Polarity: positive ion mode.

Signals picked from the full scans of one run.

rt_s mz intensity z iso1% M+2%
460 269.180 1.4e1 - - -
460 145.933 1.4e1 - - -
460 114.972 1.4e1 - - -
461 154.995 1.5e1 - - -
461 198.163 1.4e1 - - -
461 280.100 2.3e1 - - -
461 105.070 1.5e1 - - -
462 453.278 4.8e1 - - -
462 119.089 3.3e1 - - -
462 137.135 3.1e1 - - -
462 135.123 3.0e1 - - -
462 133.105 2.4e1 - - -
462 480.240 1.5e1 - - -
462 107.085 9.1e0 - - -
462 167.145 9.1e0 - - -
463 121.104 1.8e1 - - -
463 130.013 1.4e1 - - -
463 111.518 1.3e1 - - -
464 159.970 2.0e1 - - -
467 186.965 5.0e1 - - -
467 102.020 1.2e1 - - -
467 117.963 9.7e0 - - -
467 111.523 1.4e1 - - -
468 110.020 3.1e1 - - -
468 172.000 1.2e1 - - -
468 258.890 1.2e1 - - -
469 143.961 1.3e1 - - -
470 111.987 2.3e1 - - -
470 139.992 1.9e1 - - -
470 113.017 1.1e1 - - -
471 169.978 1.6e1 - - -
472 111.991 3.0e1 - - -
472 100.509 1.9e1 - - -
473 130.012 1.7e1 - - -
473 145.934 1.2e1 - - -
473 241.891 2.0e1 - - -
474 524.275 1.3e1 - - -
474 141.963 3.7e1 - - -
474 117.961 1.1e1 - - -
475 602.370 2.2e1 - - -
475 169.983 1.7e1 - - -
475 679.279 1.6e1 - - -
475 620.265 9.1e0 - - -
476 257.230 2.5e1 - - -
476 115.970 1.9e1 - - -
476 141.966 3.7e1 - - -
477 607.319 1.9e1 - - -
477 301.259 4.5e1 - - -
477 513.302 1.6e1 - - -
478 156.977 1.1e1 - - -
478 505.280 1.0e1 - - -
478 531.297 2.2e1 - - -
479 299.240 1.2e1 - - -
479 102.016 1.1e1 - - -
479 139.990 2.2e1 - - -
480 117.940 1.1e1 - - -
481 158.007 2.7e1 - - -
481 169.981 2.3e1 - - -
482 113.017 1.1e1 - - -
482 128.953 4.7e1 - - -
483 186.964 4.9e1 - - -
483 141.966 3.9e1 - - -
484 112.961 1.9e1 - - -
484 258.900 1.1e1 - - -
484 111.521 1.3e1 - - -
486 158.008 2.6e1 - - -
487 102.018 1.2e1 - - -
488 111.987 2.4e1 - - -
488 145.933 1.9e1 - - -
489 114.973 1.7e1 - - -
490 141.964 4.0e1 - - -
490 117.960 1.1e1 - - -
492 139.995 2.0e1 - - -
493 112.963 1.5e1 - - -
494 100.510 2.2e1 - - -
494 143.966 1.7e1 - - -
495 102.013 1.0e1 - - -
495 141.005 9.5e0 - - -
496 112.520 1.3e1 - - -
496 258.891 1.1e1 - - -
496 111.989 2.3e1 - - -
498 193.163 1.3e1 - - -
498 143.962 1.3e1 - - -
499 154.991 2.5e1 - - -
499 111.523 1.7e1 - - -
499 130.015 2.2e1 - - -
499 159.976 1.3e1 - - -
500 144.992 1.0e1 - - -
501 115.971 1.6e1 - - -
502 111.985 2.6e1 - - -
502 113.018 1.0e1 - - -
503 111.987 3.0e1 - - -
503 145.935 1.8e1 - - -
504 141.963 4.2e1 - - -
504 154.992 2.1e1 - - -
505 169.980 1.9e1 - - -
505 111.521 1.9e1 - - -
506 184.990 1.3e1 - - -
507 112.517 1.2e1 - - -
507 115.967 2.1e1 - - -
508 141.966 3.7e1 - - -
508 154.997 1.7e1 - - -
509 156.974 1.2e1 - - -
510 115.970 1.9e1 - - -
510 112.521 9.1e0 - - -
511 100.509 1.3e1 - - -
512 140.999 1.2e1 - - -
512 187.972 1.0e1 - - -
512 236.944 9.1e0 - - -
512 158.008 2.9e1 - - -
513 143.964 1.5e1 - - -
513 111.988 2.7e1 - - -
514 169.982 1.8e1 - - -
514 165.997 1.0e1 - - -
515 112.967 1.9e1 - - -
515 169.987 1.8e1 - - -
515 154.996 2.1e1 - - -
515 171.998 1.7e1 - - -
515 159.969 1.2e1 - - -
517 156.969 1.1e1 - - -
517 130.016 1.6e1 - - -
517 110.523 9.1e0 - - -
518 115.969 2.0e1 - - -
518 184.989 1.6e1 - - -
520 159.973 1.2e1 - - -
520 303.888 9.3e0 - - -
521 241.891 1.3e1 - - -
523 141.966 3.9e1 - - -
523 139.994 1.9e1 - - -
523 111.520 1.1e1 - - -
523 102.012 9.3e0 - - -
525 111.987 2.6e1 - - -
526 139.990 2.3e1 - - -
526 184.989 1.6e1 - - -
527 158.008 2.1e1 - - -
527 141.964 3.7e1 - - -
528 199.994 9.1e0 - - -
528 241.889 1.4e1 - - -
529 145.938 1.6e1 - - -
529 113.016 1.2e1 - - -
529 182.974 2.3e1 - - -
530 172.001 1.6e1 - - -
530 230.251 9.1e0 - - -
531 111.984 2.5e1 - - -
531 111.522 1.7e1 - - -
532 169.987 1.4e1 - - -
534 334.253 9.1e0 - - -
536 184.994 2.0e1 - - -
536 155.000 1.2e1 - - -
537 159.970 1.6e1 - - -
538 158.008 2.6e1 - - -
538 156.973 1.3e1 - - -
539 171.999 1.2e1 - - -
539 165.991 9.1e0 - - -
540 111.520 1.2e1 - - -
541 169.982 2.0e1 - - -
541 241.892 1.4e1 - - -
541 130.010 1.1e1 - - -
541 143.961 1.1e1 - - -
541 113.020 9.1e0 - - -
542 117.962 1.5e1 - - -
542 115.968 2.0e1 - - -
543 100.512 1.9e1 - - -
543 159.967 1.3e1 - - -
544 141.964 4.5e1 - - -
545 139.994 1.8e1 - - -
545 433.247 4.5e1 - - -
546 466.228 4.5e1 - - -
546 281.102 2.4e1 - - -
546 366.050 1.7e1 - - -
546 221.058 1.0e1 - - -
546 149.024 1.0e1 - - -
547 790.392 4.7e1 1 61 17
547 486.105 4.6e1 - - -
547 425.142 3.2e1 - - -
547 158.010 2.2e1 - - -
547 159.971 1.7e1 - - -
547 826.275 1.1e1 - - -
547 489.121 2.5e1 - - -
548 488.281 1.9e1 - - -
548 101.073 1.3e1 - - -
548 114.972 1.1e1 - - -
549 154.999 1.5e1 - - -
550 145.932 1.7e1 - - -
550 288.298 2.7e1 - - -
550 139.993 2.6e1 - - -
550 143.967 1.8e1 - - -
551 158.004 2.1e1 - - -
551 391.286 1.2e1 - - -
551 165.994 9.1e0 - - -
553 169.983 1.6e1 - - -
553 112.520 1.3e1 - - -
554 258.894 1.3e1 - - -
555 139.993 2.8e1 - - -
556 241.888 2.0e1 - - -
556 143.971 1.5e1 - - -
556 110.021 3.4e1 - - -
557 186.964 5.0e1 - - -
557 111.522 1.9e1 - - -
558 111.989 3.0e1 - - -
